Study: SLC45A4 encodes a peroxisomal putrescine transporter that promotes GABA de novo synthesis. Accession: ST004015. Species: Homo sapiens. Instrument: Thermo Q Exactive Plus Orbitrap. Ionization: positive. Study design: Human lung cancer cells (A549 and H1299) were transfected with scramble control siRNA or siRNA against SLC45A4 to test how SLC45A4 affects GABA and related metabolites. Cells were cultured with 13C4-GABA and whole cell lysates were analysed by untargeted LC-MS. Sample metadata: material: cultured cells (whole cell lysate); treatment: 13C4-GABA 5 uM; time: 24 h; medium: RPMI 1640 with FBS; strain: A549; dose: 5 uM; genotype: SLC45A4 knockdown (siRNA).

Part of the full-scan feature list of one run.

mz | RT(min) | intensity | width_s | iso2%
872.914 | 6.73 | 1.2e5 | 7 | -
708.910 | 6.73 | 1.2e5 | 7 | -
740.895 | 6.73 | 1.0e5 | 5 | -
602.921 | 6.73 | 9.0e4 | 4 | -
532.951 | 6.74 | 2.7e5 | 9 | -
408.308 | 6.74 | 2.2e5 | 4 | -
504.887 | 6.74 | 1.1e5 | 5 | -
250.177 | 6.74 | 1.1e5 | 11 | -
282.949 | 6.74 | 1.0e5 | 9 | -
812.894 | 6.74 | 9.4e4 | 2 | -
472.272 | 6.74 | 9.2e4 | 3 | -
266.974 | 6.74 | 9.0e4 | 8 | -
346.989 | 6.74 | 8.0e4 | 5 | -
682.924 | 6.74 | 7.0e4 | 2 | -
427.990 | 6.74 | 2.5e5 | 12 | -
564.909 | 6.74 | 1.8e5 | 7 | -
481.915 | 6.74 | 1.5e5 | 6 | -
628.885 | 6.74 | 1.5e5 | 8 | -
92.037 | 6.74 | 9.6e4 | 115 | -
627.890 | 6.74 | 9.6e4 | 2 | -
520.919 | 6.74 | 9.5e4 | 6 | -
413.265 | 6.75 | 2.0e5 | 13 | -
422.884 | 6.75 | 1.5e5 | 5 | -
438.916 | 6.75 | 1.4e5 | 7 | -
792.889 | 6.75 | 1.3e5 | 4 | -
874.894 | 6.75 | 1.1e5 | 3 | -
710.889 | 6.75 | 1.0e5 | 5 | -
240.999 | 6.75 | 9.9e4 | 26 | -
435.986 | 6.75 | 8.9e4 | 3 | -
687.911 | 6.75 | 7.5e4 | 1 | -
438.942 | 6.75 | 1.8e5 | 8 | -
393.297 | 6.75 | 9.9e4 | 10 | -
648.890 | 6.75 | 9.2e4 | 5 | -
652.844 | 6.75 | 8.5e4 | 2 | -
285.975 | 6.75 | 8.1e4 | 3 | -
670.871 | 6.75 | 7.4e4 | 3 | -
614.953 | 6.76 | 2.8e5 | 8 | -
522.923 | 6.76 | 2.2e5 | 5 | -
534.897 | 6.76 | 1.7e5 | 4 | -
281.951 | 6.76 | 1.5e5 | 11 | -
544.905 | 6.76 | 1.4e5 | 6 | -
545.888 | 6.76 | 1.2e5 | 4 | -
630.867 | 6.76 | 5.5e4 | 4 | -
295.941 | 6.76 | 5.5e4 | 2 | -
263.984 | 6.76 | 2.4e5 | 13 | -
400.902 | 6.76 | 1.8e5 | 7 | -
304.007 | 6.76 | 1.5e5 | 10 | -
524.903 | 6.76 | 1.4e5 | 6 | -
402.881 | 6.76 | 1.2e5 | 4 | -
730.893 | 6.76 | 1.0e5 | 4 | -
434.970 | 6.76 | 6.4e4 | 3 | -
556.911 | 6.76 | 5.7e4 | 3 | -
626.908 | 6.77 | 2.1e5 | 7 | -
186.915 | 6.77 | 9.1e4 | 4 | -
566.888 | 6.77 | 7.7e4 | 5 | -
390.935 | 6.77 | 6.8e4 | 2 | -
330.968 | 6.77 | 6.7e4 | 3 | -
315.177 | 6.77 | 5.8e4 | 12 | -
481.930 | 6.77 | 5.3e4 | 2 | -
130.958 | 6.77 | 2.2e5 | 19 | -
159.659 | 6.77 | 1.2e5 | 8 | -
340.881 | 6.77 | 1.1e5 | 6 | -
519.968 | 6.77 | 9.6e4 | 4 | -
183.061 | 6.77 | 6.9e4 | 4 | -
362.956 | 6.78 | 1.9e5 | 11 | -
466.980 | 6.78 | 1.7e5 | 6 | -
462.902 | 6.78 | 1.5e5 | 7 | -
356.913 | 6.78 | 1.3e5 | 6 | -
175.152 | 6.78 | 1.1e5 | 9 | -
363.954 | 6.78 | 1.1e5 | 8 | -
546.882 | 6.78 | 9.8e4 | 4 | -
484.884 | 6.78 | 9.1e4 | 3 | -
444.960 | 6.78 | 9.0e4 | 7 | -
213.109 | 6.78 | 6.2e4 | 9 | -
223.008 | 6.78 | 1.7e5 | 32 | -
450.948 | 6.78 | 1.5e5 | 7 | -
323.002 | 6.78 | 1.2e5 | 10 | -
208.025 | 6.78 | 1.1e5 | 25 | -
526.882 | 6.78 | 1.0e5 | 5 | -
464.881 | 6.78 | 9.4e4 | 3 | -
269.208 | 6.78 | 9.4e4 | 12 | -
631.057 | 6.78 | 9.2e4 | 4 | -
490.941 | 6.78 | 8.2e4 | 5 | -
486.863 | 6.78 | 7.5e4 | 3 | -
102.128 | 6.78 | 5.9e4 | 2 | -
317.924 | 6.78 | 5.6e4 | 2 | -
252.928 | 6.79 | 1.4e5 | 7 | -
655.019 | 6.79 | 9.8e4 | 3 | -
392.347 | 6.79 | 7.8e4 | 3 | -
408.938 | 6.79 | 5.6e4 | 3 | -
249.001 | 6.79 | 2.7e5 | 15 | -
380.899 | 6.79 | 2.3e5 | 6 | -
469.032 | 6.79 | 1.2e5 | 4 | -
158.096 | 6.79 | 4.7e4 | 1 | -
190.049 | 6.79 | 4.7e4 | 2 | -
233.078 | 6.80 | 2.1e5 | 10 | -
573.017 | 6.80 | 1.8e5 | 3 | -
104.959 | 6.80 | 1.3e5 | 7 | -
274.936 | 6.80 | 1.3e5 | 7 | -
554.993 | 6.80 | 1.2e5 | 4 | -
358.918 | 6.80 | 1.2e5 | 8 | -
239.088 | 6.80 | 1.1e5 | 15 | -
129.649 | 6.80 | 8.1e4 | 9 | -
492.993 | 6.80 | 7.9e4 | 6 | -
286.942 | 6.80 | 6.7e4 | 6 | -
737.021 | 6.80 | 6.5e4 | 2 | -
549.055 | 6.81 | 2.3e5 | 4 | -
491.014 | 6.81 | 1.8e5 | 4 | -
399.177 | 6.81 | 9.9e4 | 3 | -
218.108 | 6.81 | 7.3e4 | 10 | -
514.975 | 6.81 | 7.2e4 | 2 | -
449.003 | 6.81 | 6.4e4 | 3 | -
656.997 | 6.81 | 6.4e4 | 3 | -
658.977 | 6.81 | 6.2e4 | 3 | -
286.948 | 6.81 | 5.5e4 | 5 | -
567.000 | 6.81 | 4.6e4 | 2 | -
280.953 | 6.81 | 2.2e5 | 10 | -
553.014 | 6.81 | 1.2e5 | 5 | -
140.068 | 6.81 | 1.0e5 | 9 | -
326.001 | 6.81 | 9.6e4 | 5 | -
543.038 | 6.81 | 8.9e4 | 5 | -
168.099 | 6.81 | 6.9e4 | 5 | -
662.935 | 6.81 | 5.9e4 | 2 | -
527.061 | 6.81 | 5.4e4 | 3 | -
367.000 | 6.82 | 2.5e5 | 6 | -
142.051 | 6.82 | 2.4e5 | 6 | -
176.040 | 6.82 | 1.7e5 | 5 | -
551.036 | 6.82 | 1.3e5 | 4 | -
239.977 | 6.82 | 9.8e4 | 20 | -
129.052 | 6.82 | 9.6e4 | 8 | -
212.935 | 6.82 | 9.5e4 | 7 | -
574.995 | 6.82 | 7.7e4 | 5 | -
189.073 | 6.82 | 5.8e4 | 22 | -
390.960 | 6.82 | 5.8e4 | 4 | -
301.034 | 6.82 | 5.7e4 | 4 | -
160.189 | 6.82 | 4.6e4 | 13 | -
302.040 | 6.82 | 1.7e5 | 5 | -
196.619 | 6.82 | 1.5e5 | 7 | -
471.011 | 6.82 | 1.1e5 | 5 | -
432.973 | 6.82 | 1.0e5 | 4 | -
176.029 | 6.82 | 8.5e4 | 7 | -
225.109 | 6.82 | 8.4e4 | 8 | -
576.975 | 6.82 | 6.6e4 | 3 | -
336.089 | 6.82 | 5.2e4 | 5 | -
389.007 | 6.82 | 4.1e4 | 4 | -
165.001 | 6.83 | 1.6e5 | 23 | -
371.144 | 6.83 | 1.5e5 | 2 | -
207.028 | 6.83 | 1.4e5 | 8 | -
464.307 | 6.83 | 1.3e5 | 7 | -
219.031 | 6.83 | 1.1e5 | 6 | -
260.030 | 6.83 | 8.4e4 | 5 | -
181.981 | 6.83 | 6.8e4 | 25 | -
343.039 | 6.83 | 5.9e4 | 5 | -
525.062 | 6.83 | 4.6e4 | 3 | -
300.113 | 6.83 | 4.1e4 | 3 | -
153.991 | 6.83 | 2.5e5 | 8 | -
363.055 | 6.83 | 2.2e5 | 13 | -
412.969 | 6.83 | 1.7e5 | 7 | -
135.016 | 6.83 | 1.6e5 | 7 | -
170.032 | 6.83 | 1.3e5 | 5 | -
501.101 | 6.83 | 1.2e5 | 4 | -
556.972 | 6.83 | 1.1e5 | 6 | -
445.057 | 6.83 | 1.1e5 | 7 | -
289.031 | 6.83 | 1.0e5 | 6 | -
141.045 | 6.83 | 9.9e4 | 7 | -
494.972 | 6.83 | 8.3e4 | 5 | -
425.041 | 6.83 | 7.9e4 | 4 | -
505.059 | 6.83 | 7.4e4 | 5 | -
218.025 | 6.83 | 7.1e4 | 5 | -
384.043 | 6.83 | 6.7e4 | 4 | -
237.018 | 6.83 | 6.2e4 | 8 | -
461.035 | 6.84 | 2.7e5 | 9 | -
350.969 | 6.84 | 2.5e5 | 6 | -
180.067 | 6.84 | 1.5e5 | 6 | -
307.005 | 6.84 | 1.2e5 | 8 | -
220.046 | 6.84 | 8.1e4 | 5 | -
558.951 | 6.84 | 7.8e4 | 8 | -
421.077 | 6.84 | 7.8e4 | 6 | -
503.080 | 6.84 | 7.2e4 | 7 | -
587.062 | 6.84 | 7.0e4 | 4 | -
225.997 | 6.84 | 6.5e4 | 23 | -
78.956 | 6.84 | 6.3e4 | 11 | -
434.951 | 6.84 | 6.2e4 | 4 | -
274.170 | 6.84 | 6.2e4 | 12 | -
175.180 | 6.84 | 6.0e4 | 15 | -
484.997 | 6.84 | 5.5e4 | 3 | -
450.291 | 6.84 | 5.0e4 | 3 | -
459.090 | 6.84 | 4.9e4 | 2 | -
289.125 | 6.84 | 4.5e4 | 6 | -
609.043 | 6.84 | 4.4e4 | 2 | -
210.164 | 6.84 | 4.1e4 | 3 | -
231.254 | 6.84 | 1.2e5 | 20 | -
134.019 | 6.84 | 1.0e5 | 7 | -
380.036 | 6.84 | 4.6e4 | 11 | -
287.146 | 6.84 | 4.0e4 | 4 | -
419.098 | 6.85 | 2.8e5 | 5 | -
262.039 | 6.85 | 9.4e4 | 5 | -
467.020 | 6.85 | 5.6e4 | 5 | -
613.003 | 6.85 | 4.5e4 | 5 | -
279.101 | 6.85 | 3.9e4 | 3 | -
443.059 | 6.85 | 1.8e5 | 7 | -
165.138 | 6.85 | 1.0e5 | 14 | -
235.993 | 6.85 | 9.7e4 | 9 | -
589.042 | 6.85 | 9.7e4 | 7 | -
591.021 | 6.85 | 7.5e4 | 7 | -
364.056 | 6.85 | 6.7e4 | 5 | -
283.050 | 6.85 | 5.7e4 | 14 | -
191.166 | 6.85 | 5.4e4 | 3 | -
611.023 | 6.85 | 5.2e4 | 3 | -
315.002 | 6.85 | 4.6e4 | 7 | -
266.173 | 6.85 | 4.3e4 | 29 | -
146.081 | 6.85 | 3.6e4 | 2 | -
295.085 | 6.86 | 1.9e5 | 7 | -
377.088 | 6.86 | 1.5e5 | 5 | -
133.069 | 6.86 | 9.1e4 | 12 | -
339.075 | 6.86 | 8.3e4 | 6 | -
623.090 | 6.86 | 5.4e4 | 5 | -
529.021 | 6.86 | 4.8e4 | 3 | -
224.054 | 6.86 | 4.7e4 | 4 | -
234.995 | 6.86 | 3.7e4 | 4 | -
91.775 | 6.86 | 1.4e5 | 8 | -
254.086 | 6.86 | 1.3e5 | 6 | -
401.049 | 6.86 | 6.8e4 | 5 | -
114.066 | 6.86 | 5.1e4 | 18 | -
133.074 | 6.87 | 1.5e5 | 8 | -
155.015 | 6.87 | 1.5e5 | 9 | -
337.022 | 6.87 | 1.3e5 | 18 | -
97.084 | 6.87 | 9.8e4 | 9 | -
445.039 | 6.87 | 9.6e4 | 6 | -
349.149 | 6.87 | 4.3e4 | 6 | -
411.136 | 6.87 | 3.9e4 | 5 | -
257.135 | 6.87 | 3.6e4 | 3 | -
107.622 | 6.87 | 7.4e4 | 14 | -
360.323 | 6.87 | 4.2e4 | 2 | -
219.174 | 6.87 | 3.5e4 | 3 | -
477.108 | 6.87 | 3.5e4 | 4 | -
413.081 | 6.88 | 1.5e5 | 9 | -
259.070 | 6.88 | 7.3e4 | 15 | -
479.107 | 6.88 | 6.2e4 | 11 | -
98.097 | 6.88 | 4.5e4 | 17 | -
401.206 | 6.88 | 3.7e4 | 6 | -
330.072 | 6.88 | 3.7e4 | 2 | -
167.657 | 6.89 | 1.0e5 | 10 | -
233.000 | 6.89 | 9.4e4 | 7 | -
205.068 | 6.89 | 7.4e4 | 14 | -
201.047 | 6.89 | 7.0e4 | 15 | -
265.177 | 6.89 | 6.0e4 | 21 | -
529.133 | 6.89 | 4.1e4 | 6 | -
495.084 | 6.89 | 1.3e5 | 12 | -
130.123 | 6.89 | 1.1e5 | 14 | -
397.104 | 6.89 | 1.0e5 | 14 | -
247.140 | 6.89 | 9.9e4 | 8 | -
115.619 | 6.89 | 7.0e4 | 14 | -
282.053 | 6.89 | 6.0e4 | 18 | -
157.170 | 6.89 | 4.8e4 | 15 | -
325.143 | 6.89 | 3.9e4 | 7 | -
136.104 | 6.90 | 2.0e5 | 11 | -
315.101 | 6.90 | 1.9e5 | 15 | -
126.022 | 6.90 | 1.2e5 | 18 | -
134.117 | 6.90 | 1.1e5 | 20 | -
211.018 | 6.90 | 7.4e4 | 12 | -
200.050 | 6.90 | 6.0e4 | 11 | -
112.023 | 6.90 | 5.9e4 | 7 | -
444.379 | 6.90 | 5.6e4 | 11 | -
271.137 | 6.90 | 3.9e4 | 2 | -
240.076 | 6.90 | 2.4e5 | 16 | -
419.274 | 6.90 | 1.2e5 | 7 | -
257.099 | 6.90 | 8.9e4 | 15 | -
298.033 | 6.90 | 6.8e4 | 18 | -
309.096 | 6.90 | 6.1e4 | 8 | -
296.023 | 6.90 | 4.5e4 | 18 | -
139.135 | 6.90 | 3.7e4 | 3 | -
129.139 | 6.91 | 2.4e5 | 21 | -
240.167 | 6.91 | 1.6e5 | 10 | -
290.102 | 6.91 | 9.2e4 | 10 | -
232.657 | 6.91 | 7.7e4 | 11 | -
409.192 | 6.91 | 5.8e4 | 9 | -
93.074 | 6.91 | 5.0e4 | 5 | -
371.197 | 6.91 | 4.9e4 | 9 | -
513.155 | 6.91 | 4.1e4 | 7 | -
188.195 | 6.91 | 4.0e4 | 16 | -
275.048 | 6.91 | 1.5e5 | 16 | -
145.097 | 6.91 | 7.8e4 | 59 | -
437.223 | 6.91 | 7.6e4 | 11 | -
456.294 | 6.91 | 6.6e4 | 12 | -
224.018 | 6.91 | 5.7e4 | 16 | -
213.013 | 6.91 | 4.0e4 | 3 | -
112.112 | 6.92 | 1.1e5 | 25 | -
124.112 | 6.92 | 8.7e4 | 30 | -
255.019 | 6.92 | 4.0e4 | 14 | -
156.077 | 6.92 | 3.9e4 | 6 | -
316.102 | 6.92 | 3.2e4 | 6 | -
115.131 | 6.92 | 1.1e5 | 14 | -
327.349 | 6.92 | 9.6e4 | 14 | -
134.081 | 6.92 | 7.9e4 | 18 | -
268.120 | 6.92 | 3.7e4 | 5 | -
253.066 | 6.93 | 4.6e4 | 9 | -
322.197 | 6.93 | 4.3e4 | 9 | -
348.978 | 6.93 | 3.3e4 | 4 | -
455.291 | 6.94 | 2.3e5 | 12 | -
237.088 | 6.94 | 5.2e4 | 14 | -
145.133 | 6.94 | 4.0e4 | 118 | -
175.119 | 6.95 | 2.3e5 | 19 | -
116.071 | 6.95 | 1.2e5 | 53 | -
218.094 | 6.95 | 1.8e5 | 17 | -
158.165 | 6.95 | 7.0e4 | 36 | -
147.162 | 6.95 | 5.9e4 | 18 | -
101.116 | 6.96 | 9.6e4 | 20 | -
177.067 | 6.96 | 7.6e4 | 14 | -
333.197 | 6.96 | 4.4e4 | 6 | -
233.037 | 6.96 | 4.4e4 | 16 | -
229.962 | 6.96 | 3.7e4 | 29 | -
241.077 | 6.96 | 3.3e4 | 8 | -
333.152 | 6.96 | 3.2e4 | 2 | -
245.166 | 6.96 | 3.8e4 | 5 | -
101.071 | 6.97 | 1.1e5 | 19 | -
242.073 | 6.97 | 4.2e4 | 9 | -
234.071 | 6.97 | 1.7e5 | 15 | -
193.045 | 6.97 | 1.0e5 | 13 | -
95.108 | 6.97 | 3.6e4 | 2 | -
118.061 | 6.98 | 1.1e5 | 7 | -
178.637 | 6.98 | 7.0e4 | 15 | -
335.094 | 6.98 | 5.9e4 | 9 | -
183.011 | 6.98 | 3.4e4 | 11 | -
211.012 | 6.99 | 2.7e5 | 22 | -
111.055 | 6.99 | 3.0e4 | 3 | -
184.971 | 7.00 | 3.8e4 | 10 | -
216.629 | 7.00 | 7.9e4 | 12 | -
150.104 | 7.00 | 6.0e4 | 15 | -
168.653 | 7.00 | 4.8e4 | 12 | -
173.128 | 7.00 | 3.5e4 | 314 | -
286.942 | 7.01 | 5.8e4 | 28 | -
235.012 | 7.01 | 5.4e4 | 21 | -
193.116 | 7.01 | 3.9e4 | 8 | -
183.024 | 7.01 | 8.5e4 | 20 | -
215.223 | 7.01 | 3.1e4 | 9 | -
204.016 | 7.02 | 7.9e4 | 18 | -
160.181 | 7.02 | 6.4e4 | 21 | -
203.622 | 7.02 | 6.2e4 | 7 | -
156.145 | 7.02 | 4.3e4 | 12 | -
234.613 | 7.02 | 1.2e5 | 14 | -
176.152 | 7.02 | 1.2e5 | 12 | -
208.990 | 7.02 | 1.0e5 | 21 | -
139.018 | 7.03 | 4.8e4 | 16 | -
204.995 | 7.04 | 2.8e5 | 19 | -
155.643 | 7.04 | 2.1e5 | 15 | -
206.992 | 7.04 | 1.5e5 | 19 | -
282.013 | 7.04 | 4.0e4 | 7 | -
176.996 | 7.04 | 3.9e4 | 15 | -
166.054 | 7.04 | 2.0e5 | 25 | -
73.085 | 7.04 | 7.0e4 | 20 | -
202.994 | 7.04 | 5.4e4 | 17 | -
455.018 | 7.04 | 4.3e4 | 20 | -
112.979 | 7.04 | 4.2e4 | 11 | -
194.627 | 7.05 | 7.1e4 | 12 | -
183.032 | 7.05 | 5.1e4 | 14 | -
322.990 | 7.05 | 4.7e4 | 14 | -
162.642 | 7.05 | 7.7e4 | 12 | -
392.347 | 7.05 | 5.7e4 | 16 | -
219.017 | 7.05 | 5.5e4 | 13 | -
391.087 | 7.05 | 4.4e4 | 11 | -
127.123 | 7.05 | 3.4e4 | 17 | -
348.978 | 7.05 | 3.4e4 | 13 | -
201.002 | 7.05 | 3.4e4 | 5 | -
188.092 | 7.05 | 3.3e4 | 54 | -
185.021 | 7.06 | 2.6e5 | 20 | -
106.087 | 7.06 | 1.9e5 | 49 | -
157.974 | 7.06 | 6.6e4 | 21 | -
177.105 | 7.06 | 4.7e4 | 11 | -
208.075 | 7.06 | 3.7e4 | 14 | -
178.035 | 7.06 | 3.3e4 | 46 | -
131.082 | 7.06 | 3.1e4 | 47 | -
198.989 | 7.06 | 1.5e5 | 16 | -
260.044 | 7.06 | 1.2e5 | 16 | -
183.061 | 7.06 | 9.6e4 | 15 | -
297.991 | 7.06 | 9.5e4 | 10 | -
92.071 | 7.06 | 9.3e4 | 45 | -
90.111 | 7.06 | 8.4e4 | 21 | -
227.069 | 7.06 | 7.2e4 | 23 | -
158.972 | 7.06 | 5.8e4 | 22 | -
168.052 | 7.06 | 5.3e4 | 15 | -
420.970 | 7.06 | 5.1e4 | 20 | -
323.040 | 7.06 | 5.0e4 | 10 | -
364.016 | 7.06 | 4.1e4 | 3 | -
332.039 | 7.06 | 3.4e4 | 5 | -
165.965 | 7.06 | 3.2e4 | 8 | -
142.035 | 7.07 | 1.5e5 | 19 | -
175.001 | 7.07 | 1.0e5 | 22 | -
240.180 | 7.07 | 8.4e4 | 143 | -
182.026 | 7.07 | 7.8e4 | 16 | -
439.041 | 7.07 | 4.3e4 | 15 | -
186.043 | 7.08 | 1.1e5 | 18 | -
132.102 | 7.08 | 9.8e4 | 58 | -
154.005 | 7.08 | 8.1e4 | 15 | -
163.968 | 7.08 | 5.9e4 | 17 | -
169.158 | 7.08 | 4.9e4 | 14 | -
157.133 | 7.08 | 4.0e4 | 58 | -
97.992 | 7.08 | 3.6e4 | 15 | -
245.042 | 7.08 | 3.6e4 | 11 | -
158.996 | 7.08 | 1.7e5 | 19 | -
